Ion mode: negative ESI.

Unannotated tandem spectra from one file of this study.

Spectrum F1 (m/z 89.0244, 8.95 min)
abundant (> 20 %): 89.024 | less abundant (5–20 %): 43.019

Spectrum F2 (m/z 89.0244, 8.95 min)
abundant (> 20 %): 89.024 | less abundant (5–20 %): 43.019

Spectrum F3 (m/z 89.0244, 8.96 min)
abundant (> 20 %): 89.024 | less abundant (5–20 %): 43.019

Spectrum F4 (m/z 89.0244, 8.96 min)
abundant (> 20 %): 43.019 89.024

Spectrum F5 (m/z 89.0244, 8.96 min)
abundant (> 20 %): 43.019 89.024

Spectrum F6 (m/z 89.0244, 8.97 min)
abundant (> 20 %): 89.025 | less abundant (5–20 %): 43.019

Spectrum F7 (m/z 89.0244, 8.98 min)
abundant (> 20 %): 89.024

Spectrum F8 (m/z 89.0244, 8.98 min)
abundant (> 20 %): 89.024 | less abundant (5–20 %): 43.019

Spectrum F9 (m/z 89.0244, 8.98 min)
abundant (> 20 %): 43.019 89.024

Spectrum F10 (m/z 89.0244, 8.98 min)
abundant (> 20 %): 89.024 | less abundant (5–20 %): 43.019

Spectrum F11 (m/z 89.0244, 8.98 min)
abundant (> 20 %): 89.025 | less abundant (5–20 %): 43.019

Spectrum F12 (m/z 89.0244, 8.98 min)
abundant (> 20 %): 89.024 | less abundant (5–20 %): 43.019

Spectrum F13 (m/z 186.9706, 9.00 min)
abundant (> 20 %): 95.014 186.971

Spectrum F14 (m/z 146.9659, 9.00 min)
abundant (> 20 %): 145.963 146.966

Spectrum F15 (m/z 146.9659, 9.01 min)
abundant (> 20 %): 61.988 | low abundance (≤ 5 %): 66.010 146.966

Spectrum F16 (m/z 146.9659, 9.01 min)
abundant (> 20 %): 61.988 | low abundance (≤ 5 %): 66.010 146.966

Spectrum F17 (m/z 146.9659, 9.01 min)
abundant (> 20 %): 61.988 | less abundant (5–20 %): 146.966 | low abundance (≤ 5 %): 66.010 92.013 119.024

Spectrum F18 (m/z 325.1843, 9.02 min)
abundant (> 20 %): 183.012 325.184

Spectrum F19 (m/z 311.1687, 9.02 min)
abundant (> 20 %): 183.012 311.169

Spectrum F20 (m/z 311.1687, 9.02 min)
abundant (> 20 %): 183.012 311.169

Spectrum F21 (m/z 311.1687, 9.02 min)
abundant (> 20 %): 183.012 311.169

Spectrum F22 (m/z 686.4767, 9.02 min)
abundant (> 20 %): 253.218 686.477

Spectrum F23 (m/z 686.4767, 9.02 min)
abundant (> 20 %): 253.217 686.477

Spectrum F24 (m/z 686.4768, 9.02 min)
abundant (> 20 %): 311.169 325.184 686.477

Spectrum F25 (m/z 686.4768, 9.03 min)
abundant (> 20 %): 253.217 686.477

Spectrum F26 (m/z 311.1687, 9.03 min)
abundant (> 20 %): 311.168

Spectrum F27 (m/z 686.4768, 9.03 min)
abundant (> 20 %): 253.218 686.477

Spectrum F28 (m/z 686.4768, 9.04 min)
abundant (> 20 %): 253.217 686.477

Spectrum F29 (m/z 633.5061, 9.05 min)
abundant (> 20 %): 633.507

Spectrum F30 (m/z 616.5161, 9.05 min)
abundant (> 20 %): 616.516

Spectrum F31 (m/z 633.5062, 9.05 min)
abundant (> 20 %): 633.506

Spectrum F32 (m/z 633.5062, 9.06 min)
abundant (> 20 %): 202.079 633.507

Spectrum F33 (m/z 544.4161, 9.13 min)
abundant (> 20 %): 544.415 | low abundance (≤ 5 %): 60.491

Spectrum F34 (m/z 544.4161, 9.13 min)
abundant (> 20 %): 544.417

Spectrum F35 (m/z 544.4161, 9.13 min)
abundant (> 20 %): 544.417

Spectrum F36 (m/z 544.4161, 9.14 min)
abundant (> 20 %): 544.417 | low abundance (≤ 5 %): 60.491 202.079

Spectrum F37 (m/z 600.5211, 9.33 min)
abundant (> 20 %): 600.521

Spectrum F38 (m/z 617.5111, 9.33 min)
abundant (> 20 %): 617.511

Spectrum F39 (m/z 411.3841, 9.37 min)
abundant (> 20 %): 365.379 411.384

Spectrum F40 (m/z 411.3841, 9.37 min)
abundant (> 20 %): 365.379 411.384

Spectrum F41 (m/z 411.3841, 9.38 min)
abundant (> 20 %): 365.379 411.385

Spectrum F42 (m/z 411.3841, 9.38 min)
abundant (> 20 %): 365.379 411.384

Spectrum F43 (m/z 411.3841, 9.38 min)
abundant (> 20 %): 365.379 411.384

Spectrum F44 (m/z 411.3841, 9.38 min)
abundant (> 20 %): 411.384

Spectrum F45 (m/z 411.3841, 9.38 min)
abundant (> 20 %): 365.379 411.384

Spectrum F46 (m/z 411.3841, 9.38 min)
abundant (> 20 %): 365.379 411.384

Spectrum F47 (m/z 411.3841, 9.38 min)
abundant (> 20 %): 365.379 411.385

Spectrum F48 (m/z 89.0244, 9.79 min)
abundant (> 20 %): 89.025 | less abundant (5–20 %): 43.019

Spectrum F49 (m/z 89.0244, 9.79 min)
abundant (> 20 %): 89.025 | less abundant (5–20 %): 43.019

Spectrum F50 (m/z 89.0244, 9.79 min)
abundant (> 20 %): 89.025 | less abundant (5–20 %): 43.019

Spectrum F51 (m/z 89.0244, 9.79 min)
abundant (> 20 %): 89.025 | less abundant (5–20 %): 43.019

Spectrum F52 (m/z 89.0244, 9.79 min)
abundant (> 20 %): 89.024 | less abundant (5–20 %): 43.019

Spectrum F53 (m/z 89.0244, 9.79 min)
abundant (> 20 %): 89.024 | less abundant (5–20 %): 43.019

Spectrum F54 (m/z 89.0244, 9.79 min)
abundant (> 20 %): 89.024 | less abundant (5–20 %): 43.019

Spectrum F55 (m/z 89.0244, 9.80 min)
abundant (> 20 %): 43.019 89.024

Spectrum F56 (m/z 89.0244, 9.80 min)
abundant (> 20 %): 43.019 89.024

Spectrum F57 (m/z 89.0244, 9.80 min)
abundant (> 20 %): 43.019 89.025

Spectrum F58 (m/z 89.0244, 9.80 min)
abundant (> 20 %): 43.019 89.025

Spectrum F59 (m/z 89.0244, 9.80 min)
abundant (> 20 %): 89.024 | less abundant (5–20 %): 43.019

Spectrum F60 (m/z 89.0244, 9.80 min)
abundant (> 20 %): 43.019 89.024

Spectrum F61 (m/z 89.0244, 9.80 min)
abundant (> 20 %): 43.019 89.025

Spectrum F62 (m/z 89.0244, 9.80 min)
abundant (> 20 %): 89.024 | less abundant (5–20 %): 43.019

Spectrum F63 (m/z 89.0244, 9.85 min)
abundant (> 20 %): 80.002 89.024

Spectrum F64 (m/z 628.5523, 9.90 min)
abundant (> 20 %): 582.547

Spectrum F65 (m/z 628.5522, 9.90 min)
abundant (> 20 %): 628.552

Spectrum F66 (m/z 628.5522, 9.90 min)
abundant (> 20 %): 582.547 | less abundant (5–20 %): 628.552

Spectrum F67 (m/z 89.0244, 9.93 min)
abundant (> 20 %): 89.025 | less abundant (5–20 %): 43.019

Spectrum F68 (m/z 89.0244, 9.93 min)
abundant (> 20 %): 89.025 | less abundant (5–20 %): 43.019

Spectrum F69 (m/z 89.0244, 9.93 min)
abundant (> 20 %): 89.024 | less abundant (5–20 %): 43.019

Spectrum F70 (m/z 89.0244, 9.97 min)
abundant (> 20 %): 89.024

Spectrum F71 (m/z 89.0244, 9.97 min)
abundant (> 20 %): 43.019 89.024

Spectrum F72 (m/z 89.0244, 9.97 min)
abundant (> 20 %): 43.019 89.024

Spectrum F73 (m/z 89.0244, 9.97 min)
abundant (> 20 %): 43.019 89.024

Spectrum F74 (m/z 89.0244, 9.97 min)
abundant (> 20 %): 89.024 | less abundant (5–20 %): 43.019

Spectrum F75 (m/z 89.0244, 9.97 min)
abundant (> 20 %): 43.019 89.024

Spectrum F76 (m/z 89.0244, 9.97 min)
abundant (> 20 %): 43.019 89.024

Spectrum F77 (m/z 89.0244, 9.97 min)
abundant (> 20 %): 89.024 | less abundant (5–20 %): 43.019

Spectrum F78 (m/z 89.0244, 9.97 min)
abundant (> 20 %): 89.024 | less abundant (5–20 %): 43.019

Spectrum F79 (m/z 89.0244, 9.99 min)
abundant (> 20 %): 89.025 | less abundant (5–20 %): 43.019

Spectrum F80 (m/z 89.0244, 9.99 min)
abundant (> 20 %): 89.024 | less abundant (5–20 %): 43.019

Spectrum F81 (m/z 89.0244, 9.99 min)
abundant (> 20 %): 89.024 | less abundant (5–20 %): 43.019

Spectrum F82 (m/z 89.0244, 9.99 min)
abundant (> 20 %): 89.024 | less abundant (5–20 %): 43.019

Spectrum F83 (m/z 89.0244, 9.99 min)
abundant (> 20 %): 89.024 | less abundant (5–20 %): 43.019

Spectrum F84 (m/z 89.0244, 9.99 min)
abundant (> 20 %): 89.025 | less abundant (5–20 %): 43.019

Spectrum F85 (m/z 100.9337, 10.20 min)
abundant (> 20 %): 100.934 | less abundant (5–20 %): 57.993

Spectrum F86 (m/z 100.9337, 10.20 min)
abundant (> 20 %): 100.934 | less abundant (5–20 %): 57.993

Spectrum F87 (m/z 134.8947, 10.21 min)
abundant (> 20 %): 134.866 134.895

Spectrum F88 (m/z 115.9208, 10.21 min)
abundant (> 20 %): 115.921 | low abundance (≤ 5 %): 99.926

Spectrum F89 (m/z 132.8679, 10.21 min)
abundant (> 20 %): 132.868

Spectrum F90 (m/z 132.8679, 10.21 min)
abundant (> 20 %): 115.921 132.868

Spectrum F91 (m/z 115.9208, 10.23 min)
abundant (> 20 %): 115.921 | low abundance (≤ 5 %): 113.926

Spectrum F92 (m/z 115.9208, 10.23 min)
abundant (> 20 %): 115.921 | low abundance (≤ 5 %): 99.926

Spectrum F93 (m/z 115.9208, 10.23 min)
abundant (> 20 %): 115.921 | low abundance (≤ 5 %): 99.926

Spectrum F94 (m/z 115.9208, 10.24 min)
abundant (> 20 %): 99.926 115.921

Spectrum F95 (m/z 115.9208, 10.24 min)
abundant (> 20 %): 99.926 115.921

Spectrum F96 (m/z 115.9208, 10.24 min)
abundant (> 20 %): 115.921 | low abundance (≤ 5 %): 99.926

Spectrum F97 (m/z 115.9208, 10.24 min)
abundant (> 20 %): 115.921

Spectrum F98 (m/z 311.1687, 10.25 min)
abundant (> 20 %): 311.169

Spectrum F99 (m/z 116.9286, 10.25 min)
abundant (> 20 %): 116.929 | less abundant (5–20 %): 73.030

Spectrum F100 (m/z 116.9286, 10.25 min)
abundant (> 20 %): 116.929 | less abundant (5–20 %): 89.024 | low abundance (≤ 5 %): 99.926
